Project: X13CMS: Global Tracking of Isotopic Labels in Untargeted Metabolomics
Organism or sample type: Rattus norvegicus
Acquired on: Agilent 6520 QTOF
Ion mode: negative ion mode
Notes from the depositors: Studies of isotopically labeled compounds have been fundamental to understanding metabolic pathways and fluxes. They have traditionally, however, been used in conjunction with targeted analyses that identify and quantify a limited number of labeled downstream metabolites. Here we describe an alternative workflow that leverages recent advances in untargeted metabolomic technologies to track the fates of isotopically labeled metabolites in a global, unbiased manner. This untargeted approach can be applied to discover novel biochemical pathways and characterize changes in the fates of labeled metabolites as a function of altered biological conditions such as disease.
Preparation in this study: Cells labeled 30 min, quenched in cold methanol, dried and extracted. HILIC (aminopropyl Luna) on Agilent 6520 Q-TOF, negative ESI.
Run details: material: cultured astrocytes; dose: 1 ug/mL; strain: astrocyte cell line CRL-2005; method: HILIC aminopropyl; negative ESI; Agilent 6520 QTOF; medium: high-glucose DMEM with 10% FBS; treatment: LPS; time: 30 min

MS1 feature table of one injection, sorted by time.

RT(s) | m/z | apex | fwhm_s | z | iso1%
1212 | 850.495 | 2.4e3 | 8 | - | -
1212 | 961.506 | 2.2e3 | 35 | - | -
1213 | 96.968 | 8.8e3 | 152 | - | -
1213 | 725.724 | 3.2e3 | 31 | - | -
1213 | 874.537 | 3.0e3 | 22 | - | -
1213 | 733.546 | 3.0e3 | 12 | - | -
1213 | 932.512 | 2.6e3 | 46 | - | -
1213 | 669.682 | 2.3e3 | 38 | - | -
1214 | 786.598 | 8.8e3 | 66 | 1 | 56
1214 | 726.643 | 7.1e3 | 71 | 1 | 44
1214 | 558.754 | 3.2e3 | 71 | - | -
1214 | 784.663 | 3.0e3 | 6 | - | -
1214 | 907.490 | 2.7e3 | 18 | - | -
1214 | 671.673 | 2.7e3 | 23 | - | -
1214 | 936.467 | 2.3e3 | 16 | - | -
1215 | 261.053 | 8.8e3 | 200 | - | -
1215 | 900.527 | 5.8e3 | 42 | - | -
1215 | 119.035 | 5.2e3 | 48 | - | -
1215 | 758.616 | 4.1e3 | 56 | - | -
1215 | 884.520 | 3.9e3 | 62 | - | -
1215 | 875.525 | 3.9e3 | 73 | - | -
1215 | 616.713 | 3.4e3 | 72 | - | -
1215 | 933.495 | 3.2e3 | 65 | - | -
1215 | 894.691 | 3.0e3 | 10 | - | -
1215 | 760.614 | 2.7e3 | 52 | - | -
1215 | 179.053 | 2.6e3 | 88 | - | -
1215 | 272.085 | 2.2e3 | 25 | - | -
1216 | 699.659 | 4.2e3 | 67 | - | -
1216 | 963.465 | 3.7e3 | 16 | - | -
1216 | 934.490 | 3.3e3 | 57 | - | -
1216 | 876.513 | 3.3e3 | 7 | - | -
1216 | 756.622 | 2.6e3 | 10 | - | -
1216 | 702.643 | 2.5e3 | 23 | - | -
1216 | 873.559 | 2.5e3 | 7 | - | -
1216 | 676.658 | 2.4e3 | 15 | - | -
1216 | 1139.337 | 2.2e3 | 22 | - | -
1216 | 697.659 | 2.2e3 | 19 | - | -
1216 | 1074.503 | 2.2e3 | 9 | - | -
1217 | 788.590 | 8.8e3 | 57 | - | -
1217 | 791.506 | 4.5e3 | 13 | - | -
1217 | 608.726 | 4.4e3 | 73 | - | -
1217 | 700.654 | 4.1e3 | 72 | - | -
1217 | 676.580 | 3.0e3 | 13 | - | -
1217 | 993.439 | 2.5e3 | 25 | 1 | 72
1217 | 285.097 | 2.4e3 | 59 | - | -
1217 | 1109.360 | 2.2e3 | 21 | - | -
1218 | 550.767 | 6.8e3 | 69 | - | -
1218 | 908.498 | 6.6e3 | 56 | - | -
1218 | 844.557 | 5.2e3 | 27 | - | -
1218 | 757.624 | 4.0e3 | 23 | - | -
1218 | 1136.346 | 3.9e3 | 46 | 1 | 56
1218 | 400.929 | 3.4e3 | 16 | - | -
1218 | 698.663 | 3.4e3 | 35 | - | -
1218 | 961.479 | 2.8e3 | 9 | - | -
1218 | 1076.401 | 2.8e3 | 26 | - | -
1218 | 935.471 | 2.7e3 | 8 | - | -
1218 | 818.511 | 2.6e3 | 8 | - | -
1218 | 500.796 | 2.3e3 | 54 | - | -
1218 | 992.453 | 2.2e3 | 8 | - | -
1219 | 674.585 | 5.4e3 | 18 | - | -
1219 | 962.472 | 4.9e3 | 70 | - | -
1219 | 1080.381 | 4.6e3 | 80 | - | -
1219 | 784.598 | 4.6e3 | 28 | - | -
1219 | 1020.433 | 4.3e3 | 48 | 1 | 56
1219 | 845.549 | 3.3e3 | 22 | - | -
1219 | 847.516 | 3.3e3 | 20 | - | -
1219 | 1134.352 | 2.4e3 | 19 | - | -
1220 | 964.459 | 4.5e3 | 70 | - | -
1220 | 848.515 | 4.3e3 | 10 | - | -
1220 | 1078.391 | 3.9e3 | 68 | - | -
1220 | 965.433 | 2.6e3 | 6 | - | -
1221 | 674.664 | 4.6e3 | 29 | - | -
1221 | 134.898 | 2.7e3 | 29 | - | -
1221 | 823.467 | 2.4e3 | 8 | - | -
1222 | 701.614 | 3.4e3 | 9 | - | -
1222 | 966.428 | 2.9e3 | 8 | - | -
1222 | 734.619 | 2.7e3 | 25 | - | -
1222 | 735.528 | 2.5e3 | 11 | - | -
1223 | 877.477 | 3.9e3 | 12 | - | -
1223 | 705.566 | 3.7e3 | 19 | - | -
1223 | 210.063 | 2.7e3 | 33 | - | -
1223 | 1432.127 | 2.3e3 | 41 | - | -
1224 | 820.481 | 4.4e3 | 52 | - | -
1224 | 882.502 | 4.2e3 | 4 | - | -
1224 | 819.488 | 4.2e3 | 36 | - | -
1224 | 1140.331 | 3.9e3 | 48 | - | -
1224 | 851.458 | 3.5e3 | 38 | - | -
1224 | 1142.321 | 3.1e3 | 25 | - | -
1224 | 372.849 | 2.3e3 | 60 | - | -
1224 | 1430.128 | 2.3e3 | 42 | - | -
1225 | 732.596 | 5.3e3 | 5 | - | -
1225 | 645.611 | 5.2e3 | 45 | - | -
1225 | 644.611 | 5.1e3 | 44 | - | -
1225 | 673.591 | 4.8e3 | 47 | - | -
1225 | 702.571 | 4.1e3 | 22 | - | -
1225 | 647.602 | 3.3e3 | 32 | - | -
1225 | 886.517 | 2.3e3 | 51 | - | -
1226 | 703.572 | 5.3e3 | 45 | - | -
1226 | 821.476 | 4.7e3 | 45 | 1 | 77
1226 | 1138.340 | 4.6e3 | 50 | - | -
1226 | 702.577 | 4.3e3 | 16 | - | -
1226 | 731.552 | 4.1e3 | 38 | - | -
1226 | 909.415 | 3.6e3 | 30 | - | -
1226 | 818.489 | 3.2e3 | 33 | - | -
1226 | 881.436 | 3.1e3 | 13 | - | -
1226 | 675.585 | 5.1e3 | 37 | - | -
1226 | 850.471 | 4.7e3 | 19 | - | -
1226 | 1112.297 | 2.8e3 | 12 | - | -
1226 | 967.384 | 2.7e3 | 11 | - | -
1226 | 963.446 | 2.5e3 | 14 | - | -
1227 | 879.447 | 4.2e3 | 54 | - | -
1227 | 705.554 | 3.8e3 | 8 | - | -
1227 | 735.510 | 2.8e3 | 10 | - | -
1227 | 1111.301 | 2.4e3 | 14 | - | -
1227 | 648.592 | 2.4e3 | 9 | - | -
1227 | 1084.342 | 2.4e3 | 6 | - | -
1228 | 732.542 | 4.8e3 | 23 | - | -
1228 | 1082.367 | 3.5e3 | 52 | - | -
1228 | 643.623 | 3.4e3 | 29 | - | -
1228 | 968.336 | 2.8e3 | 5 | - | -
1228 | 937.406 | 2.4e3 | 44 | - | -
1228 | 757.615 | 2.4e3 | 12 | - | -
1228 | 134.901 | 2.4e3 | 23 | - | -
1229 | 704.563 | 5.1e3 | 39 | - | -
1229 | 849.467 | 4.2e3 | 38 | - | -
1229 | 729.620 | 2.6e3 | 11 | - | -
1230 | 174.087 | 5.8e3 | 45 | - | -
1230 | 676.577 | 4.2e3 | 13 | - | -
1230 | 822.460 | 3.6e3 | 8 | - | -
1230 | 881.418 | 3.1e3 | 10 | - | -
1230 | 1024.388 | 2.7e3 | 11 | - | -
1230 | 1113.281 | 2.5e3 | 52 | 1 | 90
1232 | 646.602 | 4.5e3 | 23 | - | -
1232 | 850.454 | 3.6e3 | 12 | - | -
1232 | 735.534 | 2.8e3 | 20 | - | -
1232 | 969.343 | 2.2e3 | 6 | - | -
1233 | 793.462 | 4.3e3 | 15 | - | -
1233 | 824.427 | 2.3e3 | 12 | - | -
1233 | 1076.380 | 2.3e3 | 22 | - | -
1233 | 875.499 | 2.2e3 | 18 | - | -
1234 | 791.472 | 5.4e3 | 65 | - | -
1234 | 156.968 | 2.3e3 | 29 | - | -
1235 | 883.368 | 3.1e3 | 8 | - | -
1235 | 823.433 | 2.7e3 | 11 | - | -
1235 | 706.557 | 2.6e3 | 23 | - | -
1235 | 677.576 | 2.5e3 | 16 | - | -
1237 | 733.545 | 4.7e3 | 30 | - | -
1237 | 706.483 | 3.6e3 | 19 | - | -
1237 | 912.350 | 2.8e3 | 18 | - | -
1237 | 1111.284 | 2.4e3 | 22 | - | -
1237 | 350.802 | 2.4e3 | 59 | - | -
1238 | 790.456 | 5.9e3 | 13 | - | -
1238 | 674.573 | 4.4e3 | 7 | - | -
1238 | 938.400 | 2.5e3 | 40 | - | -
1239 | 646.589 | 3.7e3 | 7 | - | -
1239 | 852.403 | 3.3e3 | 10 | 1 | 81
1239 | 1084.309 | 2.3e3 | 6 | - | -
1240 | 822.448 | 2.8e3 | 8 | - | -
1240 | 878.461 | 2.8e3 | 9 | - | -
1240 | 156.965 | 2.4e3 | 32 | - | -
1240 | 646.578 | 3.8e3 | 8 | - | -
1240 | 672.671 | 3.7e3 | 19 | - | -
1240 | 643.620 | 3.0e3 | 18 | - | -
1240 | 701.586 | 2.3e3 | 22 | - | -
1241 | 789.471 | 5.2e3 | 51 | - | -
1241 | 824.403 | 3.2e3 | 13 | - | -
1242 | 734.534 | 3.5e3 | 6 | - | -
1242 | 850.441 | 3.1e3 | 8 | - | -
1242 | 672.583 | 2.7e3 | 19 | - | -
1242 | 740.455 | 2.6e3 | 67 | - | -
1242 | 134.904 | 2.3e3 | 28 | - | -
1243 | 882.374 | 3.0e3 | 22 | - | -
1244 | 647.527 | 5.8e3 | 65 | - | -
1245 | 823.419 | 3.1e3 | 11 | - | -
1245 | 132.919 | 2.2e3 | 65 | - | -
1246 | 768.433 | 2.3e3 | 60 | - | -
1246 | 974.288 | 2.3e3 | 62 | - | -
1247 | 825.398 | 3.1e3 | 62 | - | -
1247 | 822.435 | 2.9e3 | 14 | - | -
1247 | 593.561 | 2.2e3 | 24 | - | -
1248 | 650.521 | 5.0e3 | 64 | - | -
1248 | 707.483 | 4.0e3 | 63 | - | -
1248 | 912.338 | 3.3e3 | 46 | 1 | 55
1248 | 1026.266 | 2.7e3 | 50 | - | -
1248 | 851.434 | 2.5e3 | 8 | - | -
1248 | 966.346 | 2.3e3 | 19 | - | -
1249 | 622.539 | 6.6e3 | 68 | - | -
1250 | 854.376 | 4.1e3 | 62 | - | -
1250 | 968.302 | 3.8e3 | 38 | - | -
1251 | 737.459 | 4.2e3 | 60 | - | -
1251 | 735.464 | 4.0e3 | 55 | - | -
1251 | 787.472 | 3.8e3 | 66 | - | -
1251 | 850.421 | 2.8e3 | 11 | - | -
1252 | 677.505 | 4.4e3 | 61 | - | -
1252 | 764.439 | 3.1e3 | 59 | - | -
1252 | 709.479 | 2.7e3 | 63 | - | -
1252 | 763.442 | 2.6e3 | 48 | - | -
1253 | 648.525 | 6.8e3 | 61 | - | -
1253 | 852.383 | 4.3e3 | 44 | - | -
1253 | 766.436 | 3.5e3 | 60 | - | -
1253 | 972.289 | 3.4e3 | 66 | 1 | 42
1253 | 732.528 | 2.9e3 | 8 | - | -
1253 | 969.316 | 2.4e3 | 31 | - | -
1253 | 855.375 | 2.3e3 | 58 | - | -
1253 | 705.563 | 2.2e3 | 30 | - | -
1254 | 790.436 | 6.8e3 | 47 | - | -
1254 | 738.456 | 5.2e3 | 65 | 1 | 43
1254 | 679.500 | 4.1e3 | 60 | - | -
1254 | 119.035 | 4.1e3 | 38 | - | -
1254 | 706.487 | 3.8e3 | 38 | - | -
1254 | 824.399 | 3.5e3 | 37 | - | -
1254 | 786.551 | 2.5e3 | 6 | - | -
1254 | 880.396 | 2.4e3 | 7 | - | -
1255 | 616.549 | 5.8e3 | 68 | - | -
1255 | 883.360 | 3.2e3 | 41 | - | -
1255 | 624.537 | 2.6e3 | 70 | - | -
1255 | 704.549 | 2.5e3 | 7 | - | -
1255 | 908.442 | 2.4e3 | 8 | - | -
1256 | 910.372 | 3.0e3 | 12 | - | -
1256 | 675.552 | 2.5e3 | 8 | - | -
1256 | 785.481 | 2.2e3 | 53 | - | -
1256 | 588.568 | 4.1e3 | 60 | - | -
1256 | 651.520 | 3.5e3 | 62 | - | -
1256 | 674.509 | 3.4e3 | 33 | - | -
1256 | 882.359 | 3.3e3 | 41 | - | -
1256 | 797.420 | 3.0e3 | 69 | - | -
1256 | 884.356 | 3.0e3 | 62 | - | -
1256 | 826.397 | 2.5e3 | 59 | - | -
1257 | 680.498 | 6.2e3 | 62 | - | -
1257 | 621.540 | 5.2e3 | 60 | - | -
1257 | 645.596 | 2.6e3 | 15 | - | -
1257 | 786.505 | 2.5e3 | 36 | - | -
1258 | 678.501 | 8.8e3 | 62 | - | -
1258 | 736.461 | 7.6e3 | 64 | - | -
1258 | 793.444 | 5.0e3 | 49 | - | -
1258 | 646.531 | 3.8e3 | 44 | - | -
1258 | 1028.257 | 3.3e3 | 66 | - | -
1258 | 971.295 | 2.2e3 | 57 | - | -
1259 | 619.543 | 7.5e3 | 63 | - | -
1259 | 186.037 | 6.4e3 | 81 | - | -
1259 | 617.547 | 4.6e3 | 61 | - | -
1259 | 74.962 | 2.6e3 | 167 | - | -
1260 | 590.564 | 6.9e3 | 62 | - | -
1260 | 592.561 | 4.1e3 | 61 | - | -
1260 | 856.371 | 2.8e3 | 56 | - | -
1260 | 843.496 | 2.6e3 | 52 | - | -
1261 | 649.522 | 6.4e3 | 62 | - | -
1261 | 566.578 | 5.2e3 | 75 | - | -
1261 | 708.480 | 3.5e3 | 63 | - | -
1261 | 624.098 | 2.3e3 | 42 | - | -
1262 | 734.468 | 4.8e3 | 28 | - | -
1262 | 970.294 | 4.4e3 | 64 | - | -
1262 | 214.835 | 3.2e3 | 84 | - | -
1263 | 501.638 | 3.0e3 | 46 | - | -
1263 | 784.508 | 2.6e3 | 32 | - | -
1263 | 788.473 | 2.2e3 | 6 | - | -
1264 | 676.508 | 7.2e3 | 49 | - | -
1264 | 839.502 | 2.7e3 | 66 | - | -
1264 | 853.382 | 2.7e3 | 43 | - | -
1265 | 591.563 | 5.9e3 | 60 | - | -
1265 | 1030.248 | 2.9e3 | 61 | - | -
1266 | 865.480 | 5.9e3 | 52 | - | -
1266 | 395.823 | 4.6e3 | 57 | - | -
1266 | 675.510 | 2.4e3 | 4 | - | -
1267 | 800.410 | 5.3e3 | 69 | - | -
1267 | 765.438 | 3.6e3 | 63 | - | -
1267 | 691.606 | 2.4e3 | 54 | - | -
1267 | 457.777 | 2.4e3 | 43 | - | -
1268 | 163.990 | 8.5e3 | 68 | - | -
1268 | 629.652 | 5.5e3 | 55 | - | -
1268 | 337.865 | 3.0e3 | 63 | - | -
1268 | 633.647 | 2.4e3 | 48 | - | -
1268 | 969.302 | 2.3e3 | 6 | - | -
1269 | 795.427 | 4.8e3 | 62 | - | -
1269 | 279.906 | 4.7e3 | 53 | - | -
1269 | 767.435 | 3.1e3 | 56 | - | -
1269 | 841.499 | 3.0e3 | 67 | - | -
1269 | 713.033 | 2.9e3 | 49 | - | -
1269 | 682.497 | 2.7e3 | 72 | - | -
1269 | 822.414 | 2.6e3 | 19 | - | -
1269 | 850.405 | 2.4e3 | 16 | - | -
1269 | 335.867 | 2.4e3 | 66 | - | -
1269 | 788.479 | 2.2e3 | 19 | - | -
1270 | 453.781 | 4.9e3 | 53 | - | -
1270 | 221.949 | 4.4e3 | 56 | - | -
1270 | 687.611 | 4.3e3 | 53 | - | -
1270 | 859.488 | 3.8e3 | 59 | - | -
1270 | 503.627 | 3.3e3 | 6 | - | -
1270 | 674.525 | 3.1e3 | 21 | - | -
1270 | 451.784 | 2.8e3 | 48 | - | -
1271 | 382.718 | 7.7e3 | 71 | - | -
1271 | 861.485 | 6.4e3 | 50 | - | -
1271 | 277.909 | 4.6e3 | 54 | - | -
1271 | 712.036 | 3.3e3 | 51 | - | -
1271 | 515.735 | 2.8e3 | 48 | - | -
1271 | 714.032 | 2.6e3 | 40 | - | -
1271 | 509.741 | 2.4e3 | 49 | - | -
1271 | 573.693 | 2.3e3 | 57 | - | -
1271 | 689.608 | 3.8e3 | 47 | - | -
1271 | 571.695 | 3.7e3 | 53 | - | -
1271 | 274.790 | 3.1e3 | 80 | - | -
1271 | 711.037 | 2.5e3 | 48 | - | -
1272 | 498.635 | 7.5e3 | 73 | - | -
1272 | 863.482 | 7.4e3 | 51 | - | -
1272 | 219.951 | 7.3e3 | 56 | - | -
1272 | 455.779 | 4.1e3 | 52 | - | -
1272 | 569.698 | 3.0e3 | 51 | - | -
1272 | 393.826 | 2.8e3 | 61 | - | -
1272 | 497.674 | 2.3e3 | 64 | - | -
1273 | 511.739 | 5.0e3 | 49 | - | -
1273 | 513.737 | 4.8e3 | 51 | - | -
1273 | 587.570 | 2.5e3 | 65 | - | -
1273 | 682.058 | 2.4e3 | 38 | - | -
1274 | 627.655 | 4.7e3 | 52 | - | -
1274 | 631.650 | 4.6e3 | 53 | - | -
1274 | 263.052 | 3.1e3 | 96 | - | -
1274 | 683.056 | 2.4e3 | 51 | - | -
1275 | 556.594 | 5.4e3 | 72 | - | -
1275 | 508.620 | 3.9e3 | 74 | - | -
1275 | 397.820 | 3.6e3 | 54 | - | -
1275 | 119.036 | 3.3e3 | 8 | - | -
1275 | 559.591 | 2.8e3 | 57 | - | -
1275 | 332.748 | 2.7e3 | 73 | - | -
1275 | 625.097 | 2.6e3 | 49 | - | -
1275 | 782.512 | 2.3e3 | 55 | - | -
1275 | 531.608 | 2.3e3 | 46 | - | -
1276 | 105.038 | 1.0e4 | 68 | - | -
1276 | 388.709 | 9.4e3 | 69 | - | -
1276 | 589.566 | 5.7e3 | 61 | - | -
1276 | 593.561 | 2.6e3 | 33 | - | -
1277 | 867.476 | 3.6e3 | 51 | - | -
1277 | 685.612 | 2.8e3 | 54 | - | -
1278 | 448.665 | 6.7e3 | 67 | - | -
1279 | 440.677 | 9.0e3 | 69 | - | -
1279 | 210.929 | 7.9e3 | 41 | - | -
1279 | 390.707 | 3.3e3 | 71 | - | -
1280 | 330.751 | 9.4e3 | 72 | - | -
1280 | 561.586 | 4.1e3 | 56 | - | -
1280 | 248.043 | 3.1e3 | 38 | - | -
1283 | 503.629 | 3.2e3 | 58 | - | -
1284 | 784.509 | 2.4e3 | 16 | - | -
1285 | 795.439 | 2.7e3 | 6 | - | -
1285 | 539.135 | 2.4e3 | 71 | - | -
1287 | 626.533 | 2.6e3 | 14 | - | -
1287 | 804.405 | 2.4e3 | 10 | - | -
1287 | 803.429 | 2.2e3 | 16 | - | -
1288 | 816.389 | 3.0e3 | 12 | - | -
1288 | 657.512 | 2.7e3 | 15 | - | -
1288 | 627.531 | 2.6e3 | 12 | - | -
1288 | 599.549 | 2.4e3 | 12 | - | -
1288 | 628.528 | 2.4e3 | 11 | - | -
1288 | 802.419 | 2.3e3 | 7 | - | -
1288 | 176.012 | 2.3e3 | 33 | - | -
1288 | 600.548 | 2.2e3 | 8 | 1 | 52
1289 | 812.389 | 7.6e3 | 13 | - | -
1289 | 808.395 | 6.6e3 | 13 | - | -
1289 | 814.388 | 5.6e3 | 13 | - | -
1289 | 806.400 | 3.5e3 | 15 | - | -
1289 | 598.545 | 3.1e3 | 11 | - | -
1289 | 658.508 | 2.2e3 | 10 | 1 | 67
1290 | 810.392 | 8.4e3 | 13 | - | -
1290 | 597.552 | 2.7e3 | 11 | - | -
1290 | 805.436 | 2.3e3 | 8 | - | -
1290 | 635.516 | 2.3e3 | 10 | - | -
1291 | 574.564 | 7.9e3 | 15 | 1 | 16
1291 | 636.515 | 4.8e3 | 12 | - | -
1291 | 456.651 | 3.6e3 | 22 | - | -
1291 | 692.479 | 2.8e3 | 13 | - | -
1292 | 580.554 | 6.3e3 | 16 | - | -
1292 | 694.473 | 3.0e3 | 15 | 1 | 43
1292 | 102.956 | 3.0e3 | 210 | - | -
1292 | 514.609 | 2.9e3 | 17 | - | -
1292 | 607.538 | 2.2e3 | 13 | - | -
1293 | 516.605 | 8.1e3 | 18 | - | -
1293 | 826.367 | 7.0e3 | 14 | - | -
1293 | 634.519 | 4.6e3 | 15 | - | -
1293 | 119.036 | 3.4e3 | 10 | - | -
1294 | 520.599 | 8.7e3 | 17 | - | -
1294 | 462.642 | 7.2e3 | 20 | - | -
1294 | 824.371 | 5.4e3 | 14 | - | -
1294 | 522.596 | 4.8e3 | 17 | - | -
1294 | 131.045 | 4.6e3 | 69 | - | -
1294 | 398.693 | 3.3e3 | 24 | - | -
1294 | 582.551 | 3.2e3 | 12 | - | -
1294 | 638.512 | 3.1e3 | 13 | - | -
1294 | 632.520 | 2.8e3 | 14 | - | -
1294 | 666.483 | 2.5e3 | 4 | - | -
1295 | 342.731 | 9.5e3 | 29 | - | -
1295 | 458.647 | 9.1e3 | 20 | - | -
1295 | 400.689 | 7.5e3 | 22 | - | -
1295 | 402.686 | 7.4e3 | 23 | - | -
1295 | 828.364 | 6.2e3 | 14 | - | -
1295 | 830.364 | 4.6e3 | 17 | - | -
1295 | 822.378 | 2.9e3 | 11 | - | -
1295 | 696.472 | 2.5e3 | 10 | - | -
1296 | 650.493 | 4.2e3 | 16 | - | -
1296 | 710.452 | 3.5e3 | 11 | 1 | 40
1296 | 832.368 | 2.9e3 | 12 | - | -
1296 | 572.567 | 2.6e3 | 13 | - | -
1296 | 648.492 | 2.6e3 | 11 | - | -
